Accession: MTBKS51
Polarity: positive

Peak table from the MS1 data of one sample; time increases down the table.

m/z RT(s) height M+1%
550.508 1000 1.5e2 -
587.475 1000 1.4e2 -
495.443 1000 1.4e2 -
604.553 1000 1.4e2 -
459.345 1000 1.3e2 -
584.479 1000 1.1e2 -
369.306 1000 5.9e1 -
368.296 1000 5.4e1 -
810.653 1000 4.4e1 -
718.261 1000 3.9e1 -
763.544 1000 3.8e1 -
416.299 1000 3.2e1 -
450.396 1000 1.3e2 -
411.353 1000 9.3e1 -
768.642 1000 4.8e1 -
623.547 1001 1.1e2 -
703.552 1001 9.2e1 -
540.435 1001 9.0e1 -
476.392 1001 8.6e1 -
650.640 1001 8.4e1 -
397.329 1001 8.1e1 -
672.521 1001 7.1e1 -
661.473 1001 7.1e1 -
533.357 1001 6.4e1 -
408.348 1001 6.0e1 -
795.554 1001 5.6e1 -
437.369 1001 1.4e2 -
590.546 1001 1.1e2 -
483.448 1001 8.8e1 -
514.411 1001 6.7e1 -
427.385 1001 6.3e1 -
677.474 1001 4.6e1 -
548.489 1002 1.2e2 -
499.391 1002 1.2e2 -
415.290 1002 1.1e2 -
464.397 1002 1.1e2 -
478.407 1002 1.0e2 -
457.345 1002 9.1e1 -
582.588 1002 7.3e1 -
715.566 1002 6.6e1 -
608.506 1002 6.0e1 -
793.550 1002 5.2e1 -
710.591 1002 5.0e1 -
832.625 1002 4.6e1 -
554.531 1002 1.2e2 -
429.236 1002 1.1e2 -
450.387 1002 1.0e2 -
261.142 1002 8.8e1 -
488.388 1002 7.1e1 -
758.598 1002 5.3e1 -
423.347 1003 1.4e2 -
513.412 1003 1.3e2 -
711.589 1003 8.2e1 -
705.508 1003 7.8e1 -
805.565 1003 6.0e1 -
458.344 1003 5.0e1 -
615.495 1003 1.5e2 -
523.478 1003 1.2e2 -
783.576 1003 9.4e1 -
478.413 1003 9.3e1 -
726.616 1003 7.1e1 -
577.386 1003 6.4e1 -
434.356 1003 5.4e1 -
833.641 1003 4.0e1 -
578.536 1004 1.5e2 -
564.520 1004 1.5e2 -
698.589 1004 1.1e2 -
611.507 1004 1.0e2 -
649.581 1004 8.6e1 -
582.578 1004 8.6e1 -
728.580 1004 7.5e1 -
409.336 1004 5.5e1 -
787.601 1004 4.3e1 -
489.400 1004 1.5e2 -
508.457 1004 1.4e2 -
439.382 1004 1.2e2 -
699.584 1004 9.7e1 -
422.350 1004 8.9e1 -
381.311 1004 8.4e1 -
696.603 1004 6.2e1 -
755.602 1004 5.2e1 -
413.374 1004 3.7e1 -
322.290 1004 3.5e1 -
700.568 1005 1.5e2 -
613.504 1005 1.4e2 -
583.479 1005 1.2e2 -
453.394 1005 1.2e2 -
512.504 1005 5.9e1 -
291.247 1005 5.2e1 -
790.594 1005 5.0e1 -
444.334 1005 4.7e1 -
546.474 1005 1.1e2 -
510.476 1005 1.1e2 -
530.436 1005 1.0e2 -
697.570 1005 9.5e1 -
553.534 1005 7.7e1 -
719.535 1005 5.7e1 -
704.525 1005 4.3e1 -
420.347 1005 4.3e1 -
679.433 1005 3.6e1 -
702.674 1005 3.4e1 -
587.480 1006 1.4e2 -
600.494 1006 1.4e2 -
459.350 1006 1.4e2 -
496.435 1006 1.3e2 -
506.438 1006 1.2e2 -
568.576 1006 8.2e1 -
671.544 1006 8.1e1 -
403.293 1006 7.1e1 -
726.607 1006 6.8e1 -
446.326 1006 6.2e1 -
426.384 1006 4.7e1 -
861.657 1006 3.5e1 -
495.444 1006 1.4e2 -
562.497 1006 1.3e2 -
518.441 1006 1.1e2 -
471.364 1006 9.4e1 -
745.574 1006 6.1e1 -
406.330 1006 4.4e1 -
383.322 1006 4.2e1 -
382.328 1006 3.4e1 -
631.523 1007 1.5e2 -
632.559 1007 1.5e2 -
634.596 1007 1.2e2 -
581.475 1007 9.5e1 -
742.613 1007 7.9e1 -
405.310 1007 6.8e1 -
690.678 1007 6.3e1 -
354.279 1007 6.2e1 -
704.677 1007 5.0e1 -
215.122 1007 4.1e1 -
102.086 1007 8.0e1 -
566.453 1007 6.4e1 -
472.358 1007 4.8e1 -
568.469 1008 1.5e2 -
556.444 1008 1.5e2 -
452.393 1008 1.1e2 -
744.578 1008 9.1e1 -
554.454 1008 8.4e1 -
417.305 1008 6.5e1 -
772.593 1008 5.6e1 -
734.582 1008 4.6e1 -
603.510 1008 1.4e2 -
509.462 1008 1.3e2 -
413.268 1008 1.3e2 -
639.532 1008 1.3e2 -
540.531 1008 7.8e1 -
696.571 1008 7.3e1 -
715.579 1008 6.0e1 -
368.298 1008 5.9e1 -
743.590 1008 5.3e1 -
832.617 1008 5.0e1 -
498.491 1008 4.5e1 -
335.271 1009 1.1e2 -
492.428 1009 1.0e2 -
925.253 1009 6.5e1 -
355.295 1009 5.1e1 -
738.634 1009 4.6e1 -
646.584 1009 1.4e2 -
626.189 1009 1.4e2 42
463.391 1009 1.4e2 -
392.288 1009 1.3e2 -
614.169 1009 1.2e2 -
453.400 1009 1.1e2 -
415.290 1009 9.0e1 -
488.387 1009 8.6e1 -
533.354 1009 7.3e1 -
526.517 1009 7.1e1 -
925.263 1009 5.4e1 -
628.525 1010 1.5e2 -
593.526 1010 1.4e2 -
632.575 1010 1.3e2 -
643.525 1010 1.1e2 -
497.453 1010 9.5e1 -
483.442 1010 8.2e1 -
448.361 1010 7.5e1 -
924.258 1010 5.1e1 -
383.329 1010 3.7e1 -
564.524 1010 1.4e2 -
703.546 1010 9.8e1 -
596.502 1010 8.9e1 -
427.385 1010 6.2e1 -
738.607 1010 5.6e1 -
654.204 1010 3.9e1 -
589.498 1011 1.4e2 -
510.461 1011 1.3e2 -
626.195 1011 1.0e2 -
273.161 1011 9.7e1 -
421.346 1011 8.6e1 -
394.329 1011 8.2e1 -
460.357 1011 8.0e1 -
749.551 1011 5.4e1 -
359.230 1011 4.9e1 -
760.554 1011 4.5e1 -
597.503 1011 1.4e2 -
574.511 1011 1.2e2 -
544.448 1011 1.0e2 -
415.296 1011 9.8e1 -
554.542 1011 9.4e1 -
633.550 1012 1.5e2 -
